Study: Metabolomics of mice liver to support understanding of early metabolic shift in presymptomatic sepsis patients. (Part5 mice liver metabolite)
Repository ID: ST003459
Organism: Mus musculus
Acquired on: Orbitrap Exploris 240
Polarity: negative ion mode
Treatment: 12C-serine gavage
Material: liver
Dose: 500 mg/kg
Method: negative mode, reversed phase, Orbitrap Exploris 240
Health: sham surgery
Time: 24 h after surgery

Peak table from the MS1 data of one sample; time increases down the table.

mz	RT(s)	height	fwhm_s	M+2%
258.182	283	2.5e5	3	-
157.872	283	2.2e5	16	-
304.152	283	1.3e5	3	-
231.871	283	9.4e4	25	-
453.786	283	5.9e4	27	-
159.869	283	5.5e4	5	-
128.878	284	1.4e5	15	-
201.088	284	8.3e4	3	-
316.801	284	4.2e4	13	-
249.091	284	2.4e5	3	-
126.881	284	2.3e5	10	-
183.848	284	1.5e5	15	-
187.861	284	1.4e5	14	-
172.868	284	1.4e5	24	-
185.845	284	1.1e5	14	-
189.858	284	9.9e4	14	-
248.887	284	8.1e4	14	-
138.907	284	7.5e4	16	-
197.890	284	7.5e4	25	-
193.877	284	6.8e4	14	-
149.887	284	5.8e4	14	-
187.109	285	2.6e5	3	-
331.060	285	1.5e5	3	-
368.025	285	1.4e5	3	-
238.858	285	9.7e4	14	-
333.060	285	8.1e4	3	-
321.031	285	7.2e4	3	-
168.836	285	6.6e4	26	-
316.152	285	4.4e4	3	-
212.882	285	4.1e4	16	-
301.131	287	2.0e5	3	-
231.099	287	1.2e5	3	-
436.969	288	7.1e4	3	-
265.851	288	6.3e4	25	-
463.906	288	6.1e4	3	-
274.141	288	4.6e4	5	-
481.967	288	4.3e4	3	-
461.909	289	9.1e4	3	-
471.938	289	4.1e4	3	-
133.907	289	8.1e4	6	-
210.885	289	4.5e4	27	-
656.715	290	6.0e4	23	-
309.109	291	1.9e5	3	-
277.086	291	1.0e5	4	-
236.079	291	4.8e4	3	-
100.934	292	2.2e5	6	-
219.863	292	1.4e5	21	-
123.902	292	1.2e5	23	-
187.873	292	1.0e5	21	-
167.928	292	9.7e4	21	-
173.926	292	8.2e4	14	-
123.878	292	7.9e4	15	-
236.930	292	7.8e4	25	-
303.913	292	7.5e4	23	-
153.913	292	7.5e4	24	-
91.912	292	6.5e4	23	-
143.884	292	5.2e4	14	-
345.178	292	5.2e4	4	-
265.890	292	5.1e4	15	-
275.918	292	4.8e4	16	-
197.902	293	2.8e5	23	-
161.850	293	1.7e5	10	-
211.918	293	1.6e5	23	-
221.842	293	1.6e5	25	-
163.847	293	1.6e5	15	-
209.834	293	1.6e5	10	-
197.808	293	1.2e5	21	-
129.867	293	1.1e5	19	-
238.875	293	9.9e4	22	-
199.899	293	9.9e4	23	-
255.822	293	9.7e4	25	-
195.811	293	9.3e4	21	-
293.885	293	8.6e4	15	-
148.879	293	8.5e4	22	-
223.902	293	8.4e4	24	-
228.846	293	7.9e4	10	-
213.873	293	6.9e4	15	-
283.856	293	6.7e4	8	-
189.870	293	6.7e4	19	-
85.947	293	6.6e4	4	-
248.904	293	6.3e4	25	-
242.887	293	5.7e4	10	-
252.916	293	5.3e4	23	-
119.907	293	5.1e4	3	-
165.844	293	4.9e4	9	-
230.843	293	4.9e4	20	-
199.805	293	4.7e4	21	-
213.915	293	4.7e4	21	-
479.092	293	4.6e4	4	-
122.894	293	4.6e4	12	-
285.853	293	4.4e4	8	-
279.906	293	4.2e4	13	-
141.913	293	4.2e4	23	-
219.845	293	2.6e5	25	-
376.066	293	1.1e5	3	-
257.819	293	9.5e4	25	-
201.889	293	5.6e4	14	-
162.042	295	9.4e4	3	-
451.121	295	9.1e4	4	-
519.108	295	7.9e4	3	-
468.111	295	6.3e4	2	-
374.157	295	5.5e4	3	-
387.225	295	5.0e4	3	-
102.949	296	3.3e5	10	-
358.046	296	6.8e4	3	-
482.790	296	5.8e4	26	-
251.104	296	2.9e5	3	-
180.900	296	2.4e5	25	-
396.026	296	9.6e4	3	-
385.998	296	9.3e4	3	-
182.897	296	7.9e4	26	-
494.790	296	7.9e4	25	-
267.848	296	4.7e4	25	-
336.859	297	2.5e5	25	30
710.469	297	1.0e5	3	-
326.830	298	1.2e5	9	43
465.787	298	7.3e4	25	-
511.793	298	9.3e4	24	-
665.344	299	9.0e4	2	-
237.934	299	6.6e4	16	-
227.905	299	5.5e4	15	-
653.156	299	5.1e4	3	-
102.949	300	3.2e5	5	-
325.989	300	2.8e5	3	-
136.910	300	2.2e5	25	-
126.881	300	2.0e5	14	-
289.104	300	1.3e5	2	-
338.015	300	1.2e5	3	-
382.010	300	1.0e5	3	-
476.094	300	1.0e5	3	-
383.114	300	9.9e4	3	-
371.981	300	7.8e4	3	-
258.916	300	5.9e4	24	-
163.929	300	5.7e4	8	-
363.950	300	4.8e4	3	-
290.013	300	4.7e4	3	-
336.018	300	3.4e5	3	-
327.986	300	1.7e5	3	-
374.011	300	8.6e4	3	-
300.041	300	7.2e4	3	-
153.900	300	6.8e4	9	-
301.049	300	6.1e4	3	-
137.036	300	4.5e4	3	-
286.189	301	2.2e5	3	-
245.097	301	1.3e5	3	-
380.082	301	5.2e4	3	-
492.122	302	2.4e5	3	-
465.103	302	2.2e5	3	-
396.141	302	2.1e5	3	-
756.485	302	1.6e5	3	-
348.018	302	1.0e5	3	-
358.047	302	7.4e4	3	-
203.087	302	6.3e4	3	-
359.055	302	6.1e4	3	-
143.952	302	5.7e4	10	-
571.131	303	3.3e5	3	-
589.073	303	3.2e5	3	-
649.148	303	2.4e5	3	-
135.032	303	1.8e5	3	-
557.137	303	1.6e5	3	-
335.061	303	1.5e5	3	-
588.066	303	1.5e5	3	-
232.931	303	1.4e5	7	-
326.057	303	1.3e5	3	-
635.080	303	1.3e5	3	-
366.998	303	1.3e5	3	-
431.063	303	1.3e5	3	-
363.134	303	1.0e5	3	-
408.002	303	9.5e4	3	-
205.035	303	8.2e4	3	-
383.043	303	8.0e4	3	-
185.947	303	6.7e4	6	-
625.049	303	5.9e4	2	-
157.931	303	5.8e4	6	-
191.020	303	5.3e4	6	-
135.029	303	5.2e4	3	-
735.004	303	4.8e4	3	-
357.225	303	4.7e4	3	-
417.000	303	4.4e4	2	-
110.976	303	4.2e4	5	-
628.153	304	3.4e5	3	-
427.915	304	9.5e4	4	-
512.929	304	9.3e4	3	-
429.912	304	8.3e4	4	-
397.031	304	5.6e4	3	-
414.945	304	5.0e4	4	-
466.923	304	4.2e4	4	-
401.967	304	2.5e5	5	31
459.997	304	7.8e4	3	-
339.838	304	7.6e4	38	-
395.932	304	5.7e4	4	-
484.937	304	4.9e4	2	-
272.162	305	3.2e5	3	-
126.881	305	1.1e5	3	-
415.231	305	4.6e4	5	-
679.080	306	2.5e5	3	-
267.098	306	2.0e5	3	-
647.143	306	1.2e5	3	-
69.463	306	1.0e5	3	-
724.078	306	7.8e4	3	-
